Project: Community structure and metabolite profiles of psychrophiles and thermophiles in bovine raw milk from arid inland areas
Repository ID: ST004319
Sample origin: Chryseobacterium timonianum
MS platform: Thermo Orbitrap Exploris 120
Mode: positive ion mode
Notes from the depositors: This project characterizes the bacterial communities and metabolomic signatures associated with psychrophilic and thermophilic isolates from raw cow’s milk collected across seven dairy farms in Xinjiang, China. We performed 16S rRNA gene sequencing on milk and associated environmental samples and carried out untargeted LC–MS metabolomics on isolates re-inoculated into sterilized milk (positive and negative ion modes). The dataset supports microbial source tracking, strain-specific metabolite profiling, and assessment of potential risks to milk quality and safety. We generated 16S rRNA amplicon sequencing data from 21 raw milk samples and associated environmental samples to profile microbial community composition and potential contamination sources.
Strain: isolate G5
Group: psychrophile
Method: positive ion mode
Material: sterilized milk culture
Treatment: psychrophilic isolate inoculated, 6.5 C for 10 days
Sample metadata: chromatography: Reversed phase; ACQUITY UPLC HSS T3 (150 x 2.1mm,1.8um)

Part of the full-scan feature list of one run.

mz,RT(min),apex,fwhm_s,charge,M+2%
173.079,0.73,1.1e5,6,-,-
359.241,0.73,8.0e4,4,1,-
718.839,0.73,7.9e4,1,-,-
174.938,0.73,7.5e4,2,-,-
302.899,0.73,6.7e4,2,-,-
332.096,0.73,6.7e4,5,-,-
168.920,0.73,5.8e4,3,-,-
922.802,0.73,4.9e4,1,-,-
352.898,0.73,4.7e4,2,-,-
466.820,0.73,4.3e4,3,-,-
488.873,0.73,3.8e4,2,-,-
106.951,0.74,4.2e4,2,-,-
317.115,0.74,7.4e4,4,-,-
120.102,0.75,5.0e4,3,-,-
156.042,0.75,2.8e5,4,1,-
105.037,0.75,5.7e4,3,-,-
164.128,0.75,3.5e4,2,-,-
851.264,0.76,1.0e5,2,1,-
177.124,0.76,3.6e4,2,-,-
172.095,0.77,1.5e5,2,-,-
442.105,0.77,9.2e4,2,2,-
149.956,0.77,8.4e4,5,-,-
115.964,0.77,3.5e5,4,-,-
689.212,0.77,1.6e5,3,1,-
102.034,0.77,5.5e4,5,-,-
162.113,0.77,5.0e4,4,-,-
169.998,0.77,4.6e4,5,-,-
433.093,0.78,1.8e5,2,1,-
361.079,0.78,1.1e5,3,2,-
523.131,0.78,4.8e4,2,2,-
829.283,0.78,4.4e4,3,-,-
362.080,0.78,4.3e4,3,-,-
882.194,0.78,3.8e4,1,-,-
558.088,0.78,2.3e5,3,1,-
170.081,0.78,1.1e5,4,-,-
150.113,0.78,1.0e5,3,-,-
281.052,0.78,1.0e5,3,2,-
464.023,0.78,7.1e4,2,-,-
465.031,0.78,6.8e4,2,-,-
541.966,0.78,5.0e4,3,-,-
532.136,0.78,4.9e4,2,-,-
102.013,0.78,4.8e4,2,-,-
272.066,0.78,4.7e4,4,-,-
120.066,0.78,4.6e4,3,-,-
720.141,0.78,4.2e4,3,-,-
181.951,0.78,3.9e4,5,-,-
136.048,0.78,3.7e4,2,-,-
522.204,0.79,3.2e5,3,1,-
218.541,0.79,1.1e5,3,2,-
452.139,0.79,1.0e5,3,-,-
106.050,0.79,8.9e4,3,-,-
280.092,0.79,8.8e4,1,-,-
452.111,0.79,5.3e4,2,2,-
900.205,0.79,5.1e4,2,-,-
148.061,0.79,4.8e4,3,-,-
349.133,0.79,4.8e4,3,-,-
455.073,0.79,4.6e4,3,-,-
622.169,0.79,4.4e4,1,-,-
396.540,0.79,4.0e4,1,-,-
158.970,0.79,3.9e4,5,-,-
109.029,0.79,3.6e4,3,-,-
595.152,0.79,3.6e4,3,-,-
437.062,0.79,3.7e5,3,1,-
707.222,0.79,3.1e5,2,1,-
438.047,0.79,2.2e5,3,1,34
362.098,0.79,2.1e5,2,2,-
163.060,0.79,1.8e5,3,-,-
451.110,0.79,1.5e5,2,2,-
234.991,0.79,1.5e5,3,-,-
405.051,0.79,1.4e5,3,1,-
505.177,0.79,1.2e5,2,-,-
487.167,0.79,1.1e5,3,-,-
394.040,0.79,9.4e4,3,-,-
203.564,0.79,8.4e4,3,-,-
447.045,0.79,7.5e4,3,-,-
427.077,0.79,7.3e4,4,-,-
378.025,0.79,6.7e4,3,-,-
711.697,0.79,5.2e4,1,-,-
222.535,0.79,5.0e4,2,-,-
390.161,0.79,4.9e4,2,-,-
293.085,0.79,4.8e4,2,-,-
138.980,0.79,4.5e4,5,-,-
441.053,0.79,4.4e4,3,-,-
533.156,0.79,4.2e4,1,-,-
119.528,0.79,4.1e4,4,-,-
277.001,0.79,4.1e4,3,-,-
649.219,0.79,4.0e4,3,-,-
217.037,0.79,3.9e4,2,-,-
129.055,0.79,3.6e4,6,-,-
232.066,0.79,3.6e4,2,-,-
289.057,0.80,3.5e5,2,2,-
280.052,0.80,3.3e5,3,2,-
221.536,0.80,3.1e5,3,2,-
290.085,0.80,2.6e5,2,-,-
541.142,0.80,2.6e5,2,2,-
414.046,0.80,2.6e5,3,1,-
203.053,0.80,2.4e5,2,-,-
275.993,0.80,2.4e5,3,-,-
576.099,0.80,2.3e5,2,1,-
174.969,0.80,2.2e5,3,-,-
439.143,0.80,1.7e5,2,-,-
482.185,0.80,1.7e5,1,-,-
685.239,0.80,1.6e5,2,1,-
372.082,0.80,1.6e5,2,2,-
200.025,0.80,1.5e5,3,-,-
205.069,0.80,1.3e5,2,-,-
712.199,0.80,1.2e5,1,2,-
250.080,0.80,1.1e5,1,-,-
276.017,0.80,1.1e5,3,-,-
367.082,0.80,1.0e5,3,-,-
667.230,0.80,1.0e5,3,1,-
258.006,0.80,9.9e4,3,-,-
702.267,0.80,9.5e4,3,-,-
200.044,0.80,9.4e4,3,-,-
281.071,0.80,9.2e4,2,-,-
343.124,0.80,8.0e4,3,-,-
240.052,0.80,7.1e4,2,-,-
233.064,0.80,6.9e4,2,-,-
684.256,0.80,6.5e4,3,-,-
385.093,0.80,6.1e4,3,-,-
190.020,0.80,6.1e4,3,-,-
543.137,0.80,6.0e4,2,-,-
191.039,0.80,5.7e4,3,-,-
568.101,0.80,5.7e4,1,-,-
379.122,0.80,5.6e4,2,-,-
736.157,0.80,5.2e4,2,-,-
729.157,0.80,5.0e4,2,-,-
460.116,0.80,4.8e4,1,-,-
282.050,0.80,4.7e4,3,-,-
209.031,0.80,4.7e4,3,-,-
201.023,0.80,4.5e4,3,-,-
112.967,0.80,4.2e4,5,-,-
210.533,0.80,4.1e4,2,-,-
101.071,0.80,4.0e4,5,-,-
376.146,0.80,4.0e4,3,-,-
432.172,0.80,3.8e4,3,-,-
547.146,0.80,3.7e4,1,-,-
152.995,0.80,3.7e4,5,-,-
277.090,0.80,2.4e5,2,-,-
456.057,0.80,2.2e5,2,1,-
199.025,0.80,2.0e5,3,-,-
155.975,0.80,1.8e5,3,-,-
335.096,0.80,1.5e5,2,-,-
395.116,0.80,1.5e5,1,-,-
282.911,0.80,1.3e5,5,-,-
275.009,0.80,1.2e5,2,-,-
492.024,0.80,1.1e5,2,-,-
294.004,0.80,1.1e5,2,-,-
208.031,0.80,8.8e4,3,-,-
150.020,0.80,8.0e4,3,-,-
369.086,0.80,7.8e4,2,-,-
280.996,0.80,7.8e4,2,-,-
174.977,0.80,7.4e4,5,-,-
466.154,0.80,7.0e4,1,-,-
139.531,0.80,6.4e4,2,-,-
291.055,0.80,6.3e4,2,-,-
289.092,0.80,5.8e4,3,-,-
151.039,0.80,5.6e4,2,-,-
138.512,0.80,5.4e4,2,-,-
224.989,0.80,5.3e4,4,-,-
258.110,0.80,5.2e4,3,-,-
129.507,0.80,4.3e4,2,-,-
126.022,0.80,3.9e4,3,-,-
306.004,0.80,3.8e4,3,-,-
215.996,0.80,3.5e4,2,-,-
127.039,0.81,3.0e5,7,-,-
290.057,0.81,1.4e5,2,-,-
279.988,0.81,1.1e5,3,-,-
259.895,0.81,1.0e5,5,-,-
215.972,0.81,9.9e4,3,-,-
207.986,0.81,9.4e4,3,-,-
363.090,0.81,7.5e4,2,-,-
217.960,0.81,7.1e4,2,-,-
160.026,0.81,6.1e4,1,-,-
159.077,0.81,5.8e4,3,-,-
243.967,0.81,5.1e4,2,-,-
197.961,0.81,4.8e4,2,-,-
125.071,0.81,4.6e4,8,-,-
567.101,0.81,4.5e4,2,2,-
413.088,0.81,4.1e4,3,-,-
309.938,0.81,4.1e4,2,-,-
249.971,0.81,4.0e4,2,-,-
330.140,0.81,3.8e4,2,-,-
399.044,0.81,3.7e4,3,-,-
463.070,0.81,3.5e4,2,-,-
222.113,0.81,3.0e5,2,1,-
173.092,0.81,2.9e5,2,-,-
254.950,0.81,2.6e5,2,-,-
112.051,0.81,1.9e5,2,-,-
241.884,0.81,1.5e5,5,-,-
226.955,0.81,1.4e5,2,-,-
100.014,0.81,1.4e5,5,-,-
208.944,0.81,1.1e5,3,-,-
176.128,0.81,9.0e4,3,-,-
198.001,0.81,7.1e4,2,-,-
775.136,0.81,7.0e4,2,-,-
132.077,0.81,5.8e4,3,-,-
104.071,0.81,4.7e4,10,-,-
252.160,0.81,4.6e4,3,-,-
234.944,0.81,4.3e4,3,-,-
268.104,0.81,4.3e4,2,-,-
146.081,0.81,4.0e4,9,-,-
331.886,0.81,4.0e4,2,-,-
148.097,0.81,4.0e4,3,-,-
168.066,0.82,1.7e5,2,-,-
204.087,0.82,6.7e4,3,-,-
164.092,0.82,5.7e4,4,-,-
184.097,0.82,5.6e4,2,-,-
237.939,0.82,5.3e4,2,-,-
213.923,0.82,5.3e4,2,-,-
130.526,0.82,4.7e4,2,-,-
160.097,0.82,3.4e4,3,-,-
432.012,0.82,1.5e5,2,-,-
139.050,0.82,1.2e5,2,-,-
488.083,0.82,1.2e5,2,-,-
138.055,0.82,1.2e5,3,-,-
437.017,0.82,7.1e4,2,-,-
294.864,0.82,6.3e4,1,-,-
194.139,0.82,5.6e4,3,-,-
467.989,0.82,4.9e4,2,-,-
431.025,0.82,3.5e4,2,-,-
188.001,0.83,1.2e5,3,-,-
184.064,0.83,1.2e5,3,-,-
103.509,0.83,9.8e4,3,-,-
115.017,0.83,9.0e4,3,-,-
116.017,0.83,8.8e4,2,-,-
169.990,0.83,6.9e4,2,-,-
104.509,0.83,4.9e4,4,-,-
205.988,0.83,4.3e4,2,-,-
117.015,0.83,3.7e4,2,-,-
434.009,0.83,3.5e4,2,-,-
238.014,0.83,9.3e4,2,-,-
146.093,0.83,5.2e4,2,-,-
145.966,0.83,4.5e4,5,-,-
178.925,0.83,4.1e4,3,-,-
324.218,0.83,3.6e4,3,-,-
178.123,0.83,3.2e5,2,1,-
151.938,0.83,1.6e5,6,1,-
181.943,0.83,1.6e5,2,-,-
177.007,0.83,8.0e4,3,-,-
144.102,0.83,6.8e4,3,-,-
222.970,0.83,6.2e4,3,-,-
209.982,0.83,5.6e4,3,-,-
184.951,0.83,5.3e4,2,-,-
183.940,0.83,5.3e4,2,-,-
232.999,0.83,4.7e4,5,-,-
194.938,0.83,4.2e4,2,-,-
199.954,0.83,3.9e4,2,-,-
186.948,0.83,3.5e4,2,-,-
229.019,0.83,3.4e4,2,-,-
130.098,0.84,2.3e5,2,-,-
178.950,0.84,5.6e4,6,-,-
112.087,0.84,5.0e4,2,-,-
189.074,0.85,7.6e4,2,-,-
130.123,0.85,6.6e4,2,-,-
207.926,0.85,5.4e4,6,-,-
168.940,0.85,5.0e4,3,-,-
166.943,0.85,1.4e5,3,-,-
176.928,0.85,1.3e5,3,-,-
102.091,0.85,1.3e5,1,-,-
148.933,0.85,7.4e4,3,-,-
129.935,0.85,4.6e4,5,-,-
385.345,0.85,4.5e4,4,-,-
189.959,0.86,2.2e5,3,-,-
174.957,0.86,1.7e5,6,-,-
170.961,0.86,9.3e4,6,-,-
284.835,0.86,6.5e4,5,-,-
151.941,0.86,6.4e4,4,-,-
135.926,0.86,3.6e4,6,-,-
176.953,0.86,1.5e5,6,-,-
193.175,0.86,6.3e4,2,-,-
304.798,0.86,4.7e4,5,-,-
238.144,0.86,4.2e4,1,-,-
209.923,0.86,4.1e4,6,-,-
242.175,0.87,2.6e5,3,3,-
168.014,0.87,1.8e5,3,-,-
264.189,0.87,1.5e5,3,-,-
152.057,0.87,1.3e5,2,-,-
334.114,0.87,1.1e5,3,-,-
113.035,0.87,9.7e4,4,-,-
441.332,0.87,9.1e4,3,-,-
196.009,0.87,6.9e4,2,-,-
324.854,0.87,6.4e4,4,-,-
144.998,0.87,6.1e4,3,-,-
172.993,0.87,6.1e4,3,-,-
279.194,0.87,5.4e4,1,-,-
193.139,0.87,4.8e4,2,-,-
290.190,0.87,4.3e4,3,-,-
100.076,0.87,4.2e4,6,-,-
187.127,0.87,3.6e4,9,-,-
102.091,0.87,3.6e5,2,-,-
203.178,0.87,3.4e5,3,-,-
521.336,0.87,3.0e5,3,1,28
247.167,0.87,2.5e5,3,1,-
315.205,0.87,1.6e5,3,2,-
290.233,0.87,1.4e5,2,-,-
362.760,0.87,1.3e5,3,2,-
384.773,0.87,1.3e5,3,2,-
352.124,0.87,1.2e5,2,-,-
485.359,0.87,1.2e5,3,1,-
268.104,0.87,1.2e5,2,-,-
199.157,0.87,1.1e5,3,-,-
166.098,0.87,1.0e5,2,-,-
137.046,0.87,9.3e4,3,-,-
123.055,0.87,8.7e4,3,-,-
218.175,0.87,8.4e4,3,-,-
164.972,0.87,8.0e4,2,-,-
439.330,0.87,8.0e4,1,-,-
376.124,0.87,7.0e4,2,-,-
477.310,0.87,6.9e4,3,-,-
162.972,0.87,5.7e4,2,-,-
172.134,0.87,5.6e4,3,-,-
108.081,0.87,5.2e4,3,-,-
286.832,0.87,5.0e4,6,-,-
316.103,0.87,4.8e4,3,-,-
121.040,0.87,4.6e4,2,-,-
101.011,0.87,3.9e4,4,-,-
668.178,0.87,3.8e4,9,-,-
252.110,0.87,3.5e4,2,-,-
394.135,0.88,2.4e5,3,1,-
122.097,0.88,1.8e5,2,-,-
156.139,0.88,1.8e5,2,-,-
165.114,0.88,1.6e5,2,-,-
124.087,0.88,1.5e5,5,-,-
134.081,0.88,1.0e5,2,-,-
271.526,0.88,9.6e4,2,-,-
358.114,0.88,7.5e4,2,-,-
182.081,0.88,7.4e4,3,-,-
162.948,0.88,6.2e4,1,-,-
172.170,0.88,5.9e4,2,-,-
234.178,0.88,5.6e4,3,-,-
200.165,0.88,3.9e4,3,-,-
180.066,0.88,3.9e4,12,-,-
145.097,0.88,3.4e4,3,-,-
213.983,0.88,3.4e4,6,-,-
208.134,0.88,1.4e5,3,-,-
294.863,0.88,1.3e5,3,-,-
130.086,0.88,9.0e4,6,-,-
236.128,0.88,8.0e4,3,-,-
273.218,0.88,5.9e4,3,-,-
184.170,0.88,4.8e4,5,-,-
292.103,0.88,4.4e4,34,-,-
326.850,0.88,4.2e4,3,-,-
198.978,0.88,4.0e4,4,-,-
205.972,0.88,4.0e4,5,-,-
160.972,0.88,3.8e4,2,-,-
130.050,0.88,3.1e5,4,1,-
169.978,0.88,2.0e5,21,-,-
252.160,0.88,8.5e4,5,-,-
205.999,0.88,5.9e4,1,-,-
295.852,0.88,5.1e4,3,-,-
595.155,0.88,4.0e4,14,-,-
155.003,0.88,3.9e4,9,-,-
346.223,0.89,2.0e5,4,-,-
293.856,0.89,1.4e5,4,-,-
186.993,0.89,1.1e5,11,-,-
259.895,0.89,1.0e5,4,-,-
146.962,0.89,8.9e4,23,-,-
271.178,0.89,8.0e4,2,-,-
111.519,0.89,7.1e4,12,-,-
261.131,0.89,5.1e4,3,-,-
264.690,0.89,4.3e4,3,-,-
214.988,0.89,4.3e4,4,-,-
137.107,0.89,3.8e4,2,-,-
182.957,0.89,3.7e4,3,-,-
318.908,0.89,3.6e4,14,-,-
209.154,0.89,3.4e4,3,-,-
214.004,0.89,2.5e5,11,1,-
303.884,0.89,1.8e5,3,-,-
217.105,0.89,1.1e5,5,-,-
176.014,0.89,1.0e5,10,-,-
203.975,0.89,9.5e4,5,-,-
151.097,0.89,9.0e4,3,-,-
180.959,0.89,8.5e4,5,-,-
275.889,0.89,7.7e4,3,-,-
308.879,0.89,6.7e4,3,-,-
188.992,0.89,4.5e4,4,-,-
140.971,0.89,4.5e4,5,-,-
300.701,0.89,4.2e4,5,-,-
301.889,0.89,3.5e4,2,-,-
170.982,0.90,3.7e5,15,-,-
128.951,0.90,3.0e5,21,-,-
192.139,0.90,2.0e5,3,-,-
149.956,0.90,1.4e5,3,-,-
131.951,0.90,1.0e5,6,-,-
149.961,0.90,6.6e4,16,-,-
113.017,0.90,6.5e4,12,-,-
210.009,0.90,4.3e4,8,-,-
296.862,0.90,4.2e4,2,-,-
258.170,0.90,7.9e4,7,-,-
289.905,0.90,4.7e4,3,-,-
347.226,0.90,4.7e4,3,-,-
185.115,0.90,4.7e4,9,-,-
138.991,0.90,4.0e4,6,-,-
139.988,0.91,2.2e5,14,-,-
301.142,0.91,1.8e5,10,1,-
158.998,0.91,7.9e4,9,-,-
111.985,0.91,7.0e4,19,-,-
135.992,0.91,6.5e4,15,-,-
124.976,0.91,5.9e4,6,-,-
